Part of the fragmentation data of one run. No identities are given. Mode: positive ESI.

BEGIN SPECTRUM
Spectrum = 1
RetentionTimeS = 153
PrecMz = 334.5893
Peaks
(86.065, 37);
(87.023, 2);
(88.007, 4);
(96.047, 2);
(97.989, 1);
(115.048, 2);
(122.019, 2);
(125.030, 7);
(132.059, 4);
(141.057, 7);
(150.007, 2);
(156.054, 11);
(166.034, 1);
(167.030, 18);
(183.057, 2);
(183.094, 5);
(184.052, 14);
(185.054, 2);
(195.018, 8);
(201.064, 100);
(202.067, 8);
(212.040, 59);
(213.042, 6);
(229.052, 9);
(229.088, 54);
(230.054, 1);
(230.090, 6);
(239.068, 2);
(264.058, 3);
(291.049, 2);
(292.043, 2);
(308.072, 2);
(309.062, 6);
(310.065, 1);
(325.097, 1);
(326.078, 8)
END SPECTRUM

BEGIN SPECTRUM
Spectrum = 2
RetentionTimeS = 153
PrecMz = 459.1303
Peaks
(86.064, 2);
(98.026, 5);
(116.032, 1);
(120.041, 2);
(126.013, 5);
(127.043, 1);
(141.094, 1);
(166.037, 1);
(169.082, 38);
(170.084, 4);
(195.056, 2);
(197.070, 63);
(198.072, 7);
(215.077, 2);
(217.071, 1);
(229.088, 3);
(263.063, 44);
(264.066, 5);
(294.097, 2);
(360.089, 100);
(361.092, 18);
(362.097, 2);
(459.131, 30)
END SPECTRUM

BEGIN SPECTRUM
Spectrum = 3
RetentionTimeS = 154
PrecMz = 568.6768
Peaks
(84.013, 2);
(84.049, 3);
(86.065, 6);
(102.020, 2);
(115.048, 4);
(129.022, 1);
(129.060, 7);
(133.018, 5);
(169.081, 1);
(181.042, 1);
(183.095, 2);
(197.070, 2);
(198.065, 6);
(200.117, 1);
(211.082, 1);
(213.024, 7);
(214.092, 2);
(215.078, 2);
(226.053, 18);
(227.054, 2);
(228.105, 2);
(230.046, 100);
(231.049, 10);
(232.051, 1);
(242.078, 1);
(243.063, 1);
(311.118, 1);
(329.086, 2);
(339.105, 6);
(340.103, 1);
(371.094, 1);
(440.124, 1);
(453.152, 1);
(454.157, 1);
(468.113, 5);
(469.115, 2)
END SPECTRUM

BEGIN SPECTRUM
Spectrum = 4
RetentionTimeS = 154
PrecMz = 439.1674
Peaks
(86.064, 18);
(98.026, 9);
(116.032, 1);
(120.042, 2);
(126.013, 8);
(183.094, 35);
(184.097, 4);
(195.055, 2);
(211.081, 65);
(212.042, 3);
(212.084, 5);
(215.075, 1);
(229.088, 45);
(230.090, 6);
(244.060, 1);
(308.107, 2);
(326.115, 100);
(327.118, 16);
(328.118, 1);
(439.166, 28)
END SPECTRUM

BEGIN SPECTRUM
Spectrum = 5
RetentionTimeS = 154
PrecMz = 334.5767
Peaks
(86.061, 32);
(87.020, 2);
(87.063, 2);
(88.002, 6);
(96.042, 3);
(109.981, 2);
(110.030, 2);
(116.028, 5);
(122.015, 3);
(125.025, 11);
(132.058, 3);
(139.034, 2);
(141.054, 7);
(142.042, 3);
(143.070, 2);
(150.003, 3);
(156.047, 14);
(166.028, 3);
(167.025, 13);
(183.051, 5);
(183.088, 5);
(184.045, 16);
(184.095, 2);
(195.012, 9);
(201.056, 100);
(202.060, 11);
(212.032, 49);
(213.034, 3);
(229.042, 5);
(229.080, 52);
(230.042, 2);
(230.083, 8);
(239.057, 4);
(263.054, 5);
(309.043, 9);
(326.071, 4)
END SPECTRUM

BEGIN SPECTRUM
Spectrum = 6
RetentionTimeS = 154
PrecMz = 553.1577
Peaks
(86.061, 4);
(126.009, 1);
(141.052, 3);
(155.064, 3);
(183.051, 2);
(195.047, 1);
(200.072, 13);
(228.059, 7);
(229.079, 26);
(230.083, 3);
(325.082, 4);
(326.102, 100);
(327.105, 19);
(328.109, 2);
(553.157, 2)
END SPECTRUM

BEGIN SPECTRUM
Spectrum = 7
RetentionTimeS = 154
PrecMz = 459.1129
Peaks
(84.044, 1);
(86.061, 8);
(98.021, 7);
(102.016, 1);
(110.030, 1);
(116.027, 4);
(120.037, 2);
(126.009, 7);
(127.041, 1);
(129.055, 1);
(130.023, 1);
(141.091, 2);
(155.032, 1);
(158.046, 1);
(166.029, 1);
(167.026, 1);
(167.064, 2);
(169.075, 27);
(170.079, 3);
(195.051, 3);
(197.062, 63);
(198.063, 6);
(215.069, 2);
(226.037, 1);
(229.044, 1);
(229.076, 2);
(231.042, 1);
(244.051, 2);
(263.053, 52);
(264.057, 8);
(294.084, 3);
(302.055, 1);
(360.076, 100);
(361.077, 18);
(362.081, 1);
(459.112, 32)
END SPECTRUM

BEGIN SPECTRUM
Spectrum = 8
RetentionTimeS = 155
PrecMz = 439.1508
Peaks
(84.047, 1);
(86.061, 13);
(98.022, 6);
(116.026, 3);
(120.037, 2);
(126.009, 6);
(129.055, 1);
(142.073, 2);
(155.101, 2);
(167.027, 1);
(183.087, 33);
(184.092, 4);
(185.105, 2);
(195.046, 2);
(211.074, 61);
(212.077, 6);
(213.084, 2);
(214.060, 1);
(215.063, 2);
(216.067, 1);
(227.064, 1);
(229.080, 48);
(230.081, 5);
(231.092, 3);
(308.099, 2);
(309.095, 1);
(324.117, 2);
(326.102, 100);
(327.104, 12);
(328.107, 2);
(421.144, 2);
(430.052, 2);
(439.151, 35)
END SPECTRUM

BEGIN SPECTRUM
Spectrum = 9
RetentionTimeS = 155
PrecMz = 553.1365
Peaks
(86.058, 2);
(126.004, 1);
(141.046, 2);
(155.059, 3);
(183.044, 2);
(200.065, 10);
(228.050, 7);
(229.070, 18);
(230.072, 2);
(325.070, 5);
(326.090, 100);
(327.092, 17);
(328.095, 2);
(553.137, 2)
END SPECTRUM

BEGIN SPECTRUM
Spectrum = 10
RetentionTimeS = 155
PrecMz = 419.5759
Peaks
(86.058, 5);
(116.024, 2);
(120.031, 6);
(127.036, 10);
(133.008, 4);
(138.072, 2);
(155.022, 24);
(156.022, 2);
(183.080, 8);
(184.086, 1);
(211.065, 1);
(213.008, 15);
(214.012, 1);
(217.054, 19);
(218.056, 3);
(230.029, 100);
(231.031, 8);
(240.082, 3);
(245.039, 13);
(246.040, 1);
(249.042, 1);
(252.042, 8);
(253.045, 2);
(284.036, 1);
(285.091, 1);
(302.043, 2);
(337.101, 30);
(338.102, 7);
(342.055, 1);
(365.088, 28);
(366.088, 5);
(399.060, 12);
(400.062, 3)
END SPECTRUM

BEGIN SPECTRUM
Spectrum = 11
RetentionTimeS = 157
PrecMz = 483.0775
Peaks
(83.999, 5);
(86.052, 13);
(98.011, 4);
(101.021, 4);
(116.015, 5);
(120.021, 2);
(125.994, 5);
(167.041, 2);
(169.058, 2);
(183.066, 19);
(195.023, 5);
(199.021, 2);
(202.030, 2);
(211.050, 20);
(212.053, 3);
(215.044, 100);
(216.046, 9);
(230.011, 2);
(268.050, 2);
(272.039, 2);
(294.053, 4);
(308.060, 5);
(309.062, 2);
(312.064, 4);
(316.047, 5);
(317.055, 2);
(362.065, 2);
(365.060, 2);
(367.058, 4);
(391.063, 3);
(408.080, 2);
(409.064, 5);
(418.061, 5);
(421.093, 2);
(426.084, 3);
(440.062, 2)
END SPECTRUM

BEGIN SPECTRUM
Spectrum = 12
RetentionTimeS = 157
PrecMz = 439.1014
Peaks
(86.052, 43);
(98.012, 8);
(100.024, 2);
(110.017, 3);
(116.014, 29);
(117.018, 3);
(120.020, 3);
(125.996, 7);
(155.084, 2);
(167.078, 2);
(181.053, 2);
(183.032, 2);
(183.066, 58);
(184.067, 5);
(185.082, 9);
(197.038, 3);
(198.037, 2);
(211.051, 100);
(212.052, 7);
(213.034, 4);
(213.064, 15);
(215.042, 2);
(229.053, 84);
(230.011, 2);
(230.055, 5);
(255.058, 2);
(296.105, 3);
(324.088, 53);
(325.091, 10);
(326.065, 69);
(326.124, 2);
(327.069, 9);
(328.069, 2);
(340.005, 2);
(421.094, 3);
(439.102, 67)
END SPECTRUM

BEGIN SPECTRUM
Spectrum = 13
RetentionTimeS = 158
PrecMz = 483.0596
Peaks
(83.998, 3);
(86.048, 16);
(98.008, 4);
(101.016, 4);
(116.011, 3);
(120.017, 2);
(125.990, 3);
(155.004, 2);
(167.037, 2);
(169.047, 2);
(183.060, 22);
(184.064, 3);
(194.982, 2);
(195.018, 6);
(211.042, 19);
(215.036, 100);
(216.037, 10);
(229.044, 2);
(272.029, 2);
(294.041, 2);
(308.049, 7);
(312.049, 3);
(316.037, 11);
(317.047, 2);
(343.037, 2);
(346.026, 2);
(362.051, 2);
(367.042, 3);
(391.052, 2);
(409.050, 4);
(418.041, 4);
(421.077, 3);
(426.050, 2);
(440.043, 3)
END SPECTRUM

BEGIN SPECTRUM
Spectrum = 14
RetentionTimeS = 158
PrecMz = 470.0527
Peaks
(84.032, 2);
(86.048, 10);
(112.029, 2);
(116.009, 6);
(120.019, 13);
(127.020, 20);
(129.997, 2);
(132.011, 3);
(155.005, 21);
(156.006, 4);
(169.025, 4);
(169.049, 3);
(194.022, 3);
(197.030, 5);
(217.029, 5);
(226.050, 4);
(229.045, 100);
(230.005, 4);
(230.049, 9);
(274.025, 2);
(283.991, 2);
(331.027, 7);
(336.038, 2);
(342.043, 19);
(351.009, 3);
(356.032, 10);
(359.003, 5);
(368.057, 2);
(391.045, 5);
(405.043, 7);
(410.058, 6);
(413.034, 2);
(442.053, 2);
(461.047, 2);
(467.047, 3);
(470.057, 6)
END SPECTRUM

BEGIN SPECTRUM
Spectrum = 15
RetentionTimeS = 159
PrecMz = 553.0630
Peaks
(86.047, 4);
(98.006, 3);
(116.008, 1);
(120.015, 1);
(125.987, 3);
(141.027, 3);
(155.038, 4);
(171.062, 3);
(183.019, 2);
(183.055, 1);
(195.014, 2);
(199.045, 1);
(200.039, 12);
(201.040, 2);
(228.021, 7);
(229.040, 30);
(230.042, 4);
(263.008, 23);
(296.050, 1);
(325.026, 5);
(326.047, 100);
(327.048, 18);
(328.053, 2);
(360.014, 50);
(437.519, 4);
(438.019, 2);
(553.064, 1)
END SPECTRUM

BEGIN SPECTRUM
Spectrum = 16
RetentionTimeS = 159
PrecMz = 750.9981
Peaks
(120.016, 3);
(136.004, 19);
(137.005, 3);
(166.001, 4);
(169.047, 17);
(170.048, 2);
(181.005, 5);
(197.028, 13);
(198.028, 3);
(199.007, 4);
(208.985, 4);
(215.033, 3);
(217.024, 5);
(226.006, 3);
(226.990, 5);
(229.003, 4);
(229.040, 2);
(233.012, 11);
(260.994, 15);
(261.996, 3);
(263.008, 21);
(264.008, 3);
(326.010, 7);
(327.011, 2);
(342.012, 3);
(343.029, 3);
(344.011, 4);
(360.015, 4);
(373.986, 2);
(391.989, 3);
(453.024, 2);
(488.993, 22);
(489.996, 5);
(588.011, 5);
(747.970, 4);
(750.996, 100)
END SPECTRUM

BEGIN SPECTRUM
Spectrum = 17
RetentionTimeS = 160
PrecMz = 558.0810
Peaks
(98.010, 1);
(125.994, 1);
(171.069, 3);
(195.023, 1);
(199.053, 3);
(229.051, 1);
(263.021, 21);
(264.024, 4);
(296.064, 2);
(327.065, 1);
(360.032, 100);
(361.034, 21);
(362.035, 2);
(558.082, 1)
END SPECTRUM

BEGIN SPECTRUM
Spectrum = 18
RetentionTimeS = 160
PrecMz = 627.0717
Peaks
(86.050, 2);
(120.023, 7);
(127.025, 11);
(155.009, 24);
(156.010, 2);
(183.066, 4);
(195.022, 1);
(215.042, 2);
(217.035, 16);
(218.037, 2);
(229.051, 41);
(230.053, 5);
(240.064, 2);
(244.018, 2);
(245.019, 7);
(246.022, 2);
(252.023, 2);
(263.022, 2);
(286.047, 13);
(287.051, 2);
(302.018, 1);
(326.062, 1);
(337.072, 2);
(342.031, 1);
(360.033, 5);
(361.037, 1);
(365.050, 2);
(383.059, 100);
(384.061, 22);
(385.064, 2);
(399.027, 4);
(400.028, 1);
(530.061, 6);
(531.065, 3);
(609.064, 2);
(627.072, 94)
END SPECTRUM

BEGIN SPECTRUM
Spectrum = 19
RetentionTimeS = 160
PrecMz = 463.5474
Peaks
(84.000, 6);
(86.050, 11);
(98.009, 3);
(101.019, 10);
(102.002, 2);
(116.013, 5);
(120.022, 14);
(125.993, 5);
(147.990, 3);
(167.038, 3);
(169.054, 14);
(170.058, 3);
(181.014, 2);
(195.023, 7);
(197.037, 15);
(198.040, 3);
(199.017, 2);
(208.997, 5);
(217.035, 14);
(218.035, 3);
(226.998, 7);
(229.051, 2);
(245.003, 100);
(246.006, 11);
(342.027, 6);
(343.030, 3);
(355.009, 3);
(355.989, 2);
(358.051, 4);
(375.073, 2);
(413.072, 2);
(427.079, 3);
(441.055, 6);
(442.057, 3);
(455.062, 8);
(456.066, 3)
END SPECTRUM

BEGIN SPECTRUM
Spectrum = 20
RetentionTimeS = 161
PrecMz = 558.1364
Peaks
(98.018, 2);
(120.033, 1);
(126.006, 2);
(166.023, 1);
(167.057, 1);
(171.087, 4);
(195.043, 3);
(197.060, 1);
(199.073, 4);
(229.073, 4);
(263.047, 32);
(264.052, 3);
(296.093, 1);
(326.098, 1);
(327.093, 1);
(360.067, 100);
(361.070, 21);
(362.071, 2);
(558.138, 1)
END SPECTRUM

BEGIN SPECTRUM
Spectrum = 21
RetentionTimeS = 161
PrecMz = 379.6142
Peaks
(84.017, 21);
(86.067, 28);
(102.024, 42);
(110.035, 9);
(116.034, 8);
(118.051, 100);
(119.056, 9);
(120.044, 59);
(141.062, 8);
(143.078, 38);
(144.081, 8);
(169.051, 14);
(169.086, 10);
(171.067, 62);
(183.063, 21);
(194.072, 21);
(197.075, 10);
(199.056, 23);
(217.077, 81);
(227.042, 76);
(229.061, 44);
(229.097, 12);
(230.063, 12);
(243.090, 10);
(244.068, 18);
(245.066, 96);
(247.070, 12);
(253.086, 10);
(268.099, 48);
(310.136, 10);
(316.084, 14);
(326.089, 34);
(342.100, 15);
(344.095, 98);
(346.098, 9);
(374.082, 16)
END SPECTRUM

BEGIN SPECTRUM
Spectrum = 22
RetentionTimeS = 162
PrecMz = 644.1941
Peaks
(86.068, 8);
(110.038, 4);
(120.045, 8);
(127.050, 15);
(128.053, 4);
(147.039, 6);
(155.041, 15);
(183.099, 14);
(199.056, 12);
(211.087, 6);
(215.078, 6);
(217.077, 22);
(227.044, 14);
(228.048, 4);
(229.061, 8);
(229.097, 100);
(230.097, 10);
(244.069, 12);
(245.066, 10);
(268.100, 5);
(302.073, 10);
(303.080, 4);
(341.101, 5);
(344.099, 36);
(345.100, 10);
(360.103, 5);
(376.129, 9);
(377.127, 4);
(415.129, 5);
(491.133, 4);
(521.634, 8);
(530.164, 57);
(531.166, 20);
(588.158, 35);
(589.163, 9);
(641.171, 6)
END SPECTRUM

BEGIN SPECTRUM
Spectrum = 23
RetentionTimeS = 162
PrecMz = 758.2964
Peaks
(120.058, 9);
(127.061, 6);
(169.108, 6);
(171.084, 8);
(183.084, 6);
(183.117, 10);
(199.076, 39);
(211.076, 8);
(211.108, 6);
(212.071, 6);
(215.103, 20);
(217.100, 55);
(218.101, 7);
(226.083, 8);
(227.067, 50);
(229.080, 25);
(229.119, 41);
(230.080, 9);
(230.121, 7);
(244.093, 23);
(245.087, 16);
(247.087, 17);
(268.124, 8);
(344.131, 97);
(345.130, 7);
(387.180, 6);
(415.171, 17);
(491.178, 11);
(530.227, 14);
(588.217, 100);
(589.221, 26);
(653.260, 7);
(659.239, 7);
(755.292, 6);
(756.295, 30);
(758.297, 78)
END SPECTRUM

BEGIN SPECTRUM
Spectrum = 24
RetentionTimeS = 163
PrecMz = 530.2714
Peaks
(86.083, 2);
(116.059, 1);
(120.069, 5);
(121.073, 1);
(127.075, 18);
(128.079, 1);
(155.069, 23);
(156.071, 2);
(183.139, 2);
(215.127, 2);
(217.119, 2);
(229.141, 100);
(230.144, 14);
(274.141, 3);
(284.123, 3);
(302.135, 13);
(303.135, 2);
(371.191, 1);
(376.206, 9);
(377.207, 2);
(399.183, 2);
(400.184, 1);
(512.256, 2);
(530.271, 18)
END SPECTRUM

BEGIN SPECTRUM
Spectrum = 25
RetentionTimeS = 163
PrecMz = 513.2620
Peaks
(84.032, 7);
(86.084, 7);
(98.048, 3);
(101.059, 6);
(116.058, 4);
(120.069, 26);
(121.073, 2);
(126.043, 5);
(148.049, 3);
(167.104, 5);
(171.137, 34);
(172.140, 3);
(181.084, 3);
(195.101, 9);
(199.132, 17);
(209.081, 3);
(217.121, 17);
(218.124, 2);
(227.089, 6);
(229.142, 2);
(233.150, 3);
(245.100, 100);
(246.104, 11);
(247.108, 2);
(292.148, 5);
(318.165, 2);
(342.163, 14);
(343.168, 3);
(344.165, 2);
(355.142, 2);
(358.191, 3);
(427.248, 4);
(455.244, 12);
(456.245, 3);
(472.266, 4);
(486.247, 4)
END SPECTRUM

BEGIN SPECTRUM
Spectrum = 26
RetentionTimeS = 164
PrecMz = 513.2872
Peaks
(84.036, 7);
(86.089, 6);
(98.053, 3);
(101.064, 4);
(116.064, 5);
(118.080, 3);
(120.075, 13);
(126.050, 4);
(148.057, 3);
(167.114, 3);
(171.145, 28);
(172.148, 3);
(195.110, 5);
(197.126, 3);
(199.105, 4);
(199.141, 17);
(200.144, 3);
(209.091, 4);
(217.131, 10);
(218.133, 3);
(227.100, 9);
(229.154, 3);
(245.112, 100);
(246.116, 12);
(247.118, 2);
(292.165, 3);
(318.179, 3);
(341.700, 4);
(342.181, 9);
(343.183, 2);
(344.180, 7);
(427.274, 3);
(455.265, 12);
(456.266, 3);
(472.291, 6);
(486.270, 5)
END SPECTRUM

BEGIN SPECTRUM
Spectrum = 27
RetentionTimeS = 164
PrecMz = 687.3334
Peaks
(86.088, 6);
(120.075, 9);
(157.093, 7);
(167.078, 5);
(171.075, 4);
(183.146, 4);
(185.089, 5);
(189.086, 8);
(195.072, 3);
(203.062, 3);
(207.112, 6);
(211.141, 3);
(212.098, 11);
(213.100, 3);
(213.120, 7);
(215.137, 7);
(217.079, 14);
(218.088, 17);
(229.153, 100);
(230.109, 4);
(230.156, 12);
(235.107, 4);
(288.119, 9);
(309.145, 6);
(331.170, 6);
(343.197, 3);
(440.251, 31);
(441.256, 5);
(534.223, 4);
(535.263, 4);
(535.767, 6);
(553.336, 3);
(619.272, 5);
(678.822, 5);
(684.373, 17);
(685.369, 27)
END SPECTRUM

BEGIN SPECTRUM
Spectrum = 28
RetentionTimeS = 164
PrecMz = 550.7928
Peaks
(86.088, 12);
(101.068, 5);
(116.065, 20);
(117.070, 5);
(120.076, 10);
(126.050, 6);
(127.085, 4);
(133.058, 6);
(136.070, 43);
(137.067, 5);
(141.099, 5);
(155.077, 28);
(183.146, 22);
(187.105, 9);
(195.110, 8);
(200.134, 5);
(211.141, 5);
(213.084, 7);
(217.131, 28);
(229.153, 16);
(230.111, 100);
(231.111, 9);
(233.128, 11);
(235.144, 11);
(240.167, 5);
(245.130, 9);
(252.134, 7);
(263.135, 22);
(326.207, 23);
(331.167, 5);
(337.219, 18);
(360.185, 5);
(365.217, 16);
(366.219, 5);
(399.199, 9);
(408.191, 4)
END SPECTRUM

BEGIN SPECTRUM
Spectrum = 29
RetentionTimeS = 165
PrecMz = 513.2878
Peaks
(84.037, 13);
(86.089, 15);
(101.065, 12);
(116.065, 13);
(118.081, 25);
(120.075, 24);
(126.050, 10);
(169.131, 20);
(171.145, 34);
(183.110, 6);
(195.108, 16);
(197.127, 30);
(199.103, 25);
(199.142, 19);
(217.130, 26);
(227.100, 44);
(228.100, 6);
(229.116, 12);
(229.153, 8);
(245.114, 100);
(246.117, 13);
(247.131, 6);
(292.164, 11);
(326.172, 11);
(341.700, 18);
(342.180, 19);
(343.186, 5);
(344.182, 77);
(345.184, 10);
(358.212, 6);
(375.247, 5);
(441.246, 10);
(455.264, 24);
(456.267, 6);
(472.293, 6);
(486.272, 10)
END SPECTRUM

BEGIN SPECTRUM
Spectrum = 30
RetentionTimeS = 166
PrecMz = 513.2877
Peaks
(84.036, 20);
(86.089, 18);
(98.053, 8);
(101.063, 22);
(116.064, 10);
(118.081, 54);
(120.075, 26);
(126.049, 10);
(148.055, 10);
(167.112, 9);
(169.130, 30);
(181.096, 9);
(195.108, 12);
(197.126, 40);
(199.106, 51);
(199.143, 10);
(217.132, 30);
(227.101, 62);
(228.100, 8);
(229.113, 8);
(229.155, 14);
(245.115, 53);
(246.121, 10);
(247.126, 13);
(326.171, 21);
(341.699, 29);
(342.181, 26);
(344.182, 100);
(345.185, 20);
(358.210, 11);
(427.268, 11);
(441.255, 12);
(454.227, 9);
(455.265, 24);
(456.270, 10);
(486.277, 14)
END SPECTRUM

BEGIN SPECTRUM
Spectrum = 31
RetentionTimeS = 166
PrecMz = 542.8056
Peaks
(84.033, 4);
(86.088, 23);
(116.065, 15);
(119.075, 7);
(126.049, 5);
(155.112, 5);
(167.080, 5);
(167.115, 6);
(169.130, 25);
(171.110, 6);
(181.094, 5);
(183.150, 7);
(195.109, 10);
(197.126, 13);
(198.129, 5);
(199.102, 5);
(200.137, 5);
(215.138, 39);
(228.136, 5);
(229.154, 14);
(230.113, 18);
(244.126, 11);
(245.109, 5);
(263.138, 58);
(296.196, 17);
(298.177, 6);
(326.212, 5);
(328.219, 5);
(331.164, 12);
(351.201, 7);
(360.191, 100);
(361.192, 25);
(395.263, 9);
(397.243, 5);
(430.226, 5);
(496.312, 10)
END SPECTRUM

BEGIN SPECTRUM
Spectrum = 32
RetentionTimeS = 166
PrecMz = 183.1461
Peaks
(85.058, 11);
(90.944, 3);
(101.943, 1);
(127.118, 1);
(130.965, 1);
(141.952, 2);
(153.100, 1);
(155.077, 1);
(156.135, 100);
(157.138, 10);
(157.166, 2);
(159.964, 2);
(161.090, 3);
(161.904, 1);
(170.054, 1);
(172.022, 1);
(177.977, 2);
(183.146, 34)
END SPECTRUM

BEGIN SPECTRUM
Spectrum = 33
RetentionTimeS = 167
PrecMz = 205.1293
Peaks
(84.036, 2);
(115.921, 5);
(147.057, 2);
(147.087, 2);
(178.118, 27);
(179.112, 3);
(184.085, 4);
(188.069, 2);
(195.085, 2);
(196.133, 2);
(205.127, 100)
END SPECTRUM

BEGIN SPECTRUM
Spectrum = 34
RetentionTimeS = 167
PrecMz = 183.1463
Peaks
(75.019, 2);
(76.998, 2);
(85.057, 6);
(86.061, 1);
(100.069, 1);
(109.069, 1);
(113.959, 1);
(117.943, 1);
(118.940, 1);
(120.019, 1);
(125.982, 1);
(141.955, 3);
(155.116, 2);
(156.134, 100);
(157.139, 14);
(158.079, 2);
(158.146, 2);
(159.962, 4);
(161.066, 1);
(161.098, 4);
(181.063, 1);
(183.146, 38)
END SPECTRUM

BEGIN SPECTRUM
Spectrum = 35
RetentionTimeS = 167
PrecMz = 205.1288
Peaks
(158.109, 2);
(164.991, 4);
(178.118, 20);
(196.091, 4);
(196.126, 3);
(205.129, 100)
END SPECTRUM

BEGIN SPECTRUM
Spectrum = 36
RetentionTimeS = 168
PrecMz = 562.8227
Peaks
(84.037, 21);
(86.089, 19);
(101.063, 14);
(118.080, 61);
(120.076, 56);
(126.051, 25);
(167.115, 17);
(171.146, 86);
(172.151, 15);
(195.110, 19);
(199.107, 42);
(199.142, 92);
(200.146, 15);
(217.132, 51);
(227.101, 60);
(229.115, 12);
(229.153, 11);
(245.115, 93);
(246.118, 20);
(247.127, 13);
(292.165, 30);
(298.212, 11);
(326.170, 18);
(340.692, 18);
(342.180, 51);
(343.188, 10);
(344.182, 100);
(345.186, 18);
(361.194, 10);
(405.213, 12);
(405.720, 9);
(427.273, 14);
(455.268, 44);
(472.293, 11);
(555.331, 15);
(560.310, 10)
END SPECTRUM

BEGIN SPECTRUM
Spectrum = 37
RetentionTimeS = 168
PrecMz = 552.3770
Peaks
(84.037, 3);
(86.090, 23);
(112.103, 2);
(116.064, 2);
(120.074, 4);
(126.051, 3);
(144.099, 5);
(155.116, 3);
(183.145, 31);
(184.147, 6);
(194.112, 2);
(200.135, 4);
(211.141, 28);
(212.145, 5);
(215.138, 5);
(228.135, 3);
(229.153, 100);
(230.112, 3);
(230.158, 9);
(231.152, 3);
(245.113, 5);
(263.143, 3);
(296.232, 3);
(324.228, 29);
(325.231, 6);
(326.204, 12);
(342.241, 14);
(343.240, 3);
(399.717, 3);
(421.283, 4);
(437.745, 4);
(439.289, 10);
(440.294, 3);
(501.229, 3);
(550.772, 10);
(552.379, 78)
END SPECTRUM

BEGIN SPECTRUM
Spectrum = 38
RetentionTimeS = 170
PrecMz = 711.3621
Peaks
(86.090, 20);
(101.062, 11);
(136.071, 11);
(140.106, 11);
(181.094, 17);
(195.114, 15);
(198.073, 12);
(199.108, 11);
(212.104, 17);
(215.141, 20);
(216.096, 26);
(217.083, 11);
(229.155, 31);
(234.110, 13);
(235.121, 17);
(270.181, 14);
(278.150, 16);
(326.208, 13);
(331.165, 25);
(339.162, 12);
(349.223, 12);
(385.699, 17);
(386.197, 12);
(395.230, 20);
(428.215, 100);
(429.212, 29);
(442.242, 15);
(498.259, 11);
(579.295, 11);
(617.323, 13);
(620.886, 11);
(645.387, 12);
(673.335, 34);
(674.338, 12);
(698.393, 18);
(709.356, 14)
END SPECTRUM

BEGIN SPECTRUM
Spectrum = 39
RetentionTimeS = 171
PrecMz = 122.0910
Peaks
(79.043, 15);
(103.041, 3);
(105.063, 100);
(106.066, 2);
(122.092, 21)
END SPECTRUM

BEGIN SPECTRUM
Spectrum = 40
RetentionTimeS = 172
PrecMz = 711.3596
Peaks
(86.088, 30);
(120.073, 12);
(134.064, 13);
(181.096, 20);
(209.089, 26);
(212.136, 16);
(217.089, 12);
(227.124, 14);
(229.151, 23);
(230.102, 12);
(234.105, 22);
(244.126, 20);
(268.166, 13);
(278.148, 16);
(280.163, 19);
(296.156, 27);
(319.656, 12);
(323.175, 13);
(326.204, 33);
(331.170, 29);
(385.692, 21);
(385.730, 13);
(419.224, 13);
(428.217, 100);
(429.213, 22);
(434.230, 12);
(498.765, 16);
(526.269, 13);
(531.779, 13);
(541.776, 13);
(546.781, 17);
(599.317, 16);
(617.327, 17);
(673.344, 17);
(698.383, 14);
(708.329, 32)
END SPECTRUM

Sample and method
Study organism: Homo sapiens
Mass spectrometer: maXis
Study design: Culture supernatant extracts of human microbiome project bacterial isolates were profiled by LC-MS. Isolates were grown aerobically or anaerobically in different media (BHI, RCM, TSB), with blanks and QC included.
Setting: aerobic
Extract: SPE, 100% methanol elution
Material: culture supernatant
Method: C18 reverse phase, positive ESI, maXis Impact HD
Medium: tryptic soy broth
Strain: Lactobacillus jensenii JV-V16
Project: HMP cultures full set
Keywords: bacteria, cultures, gut
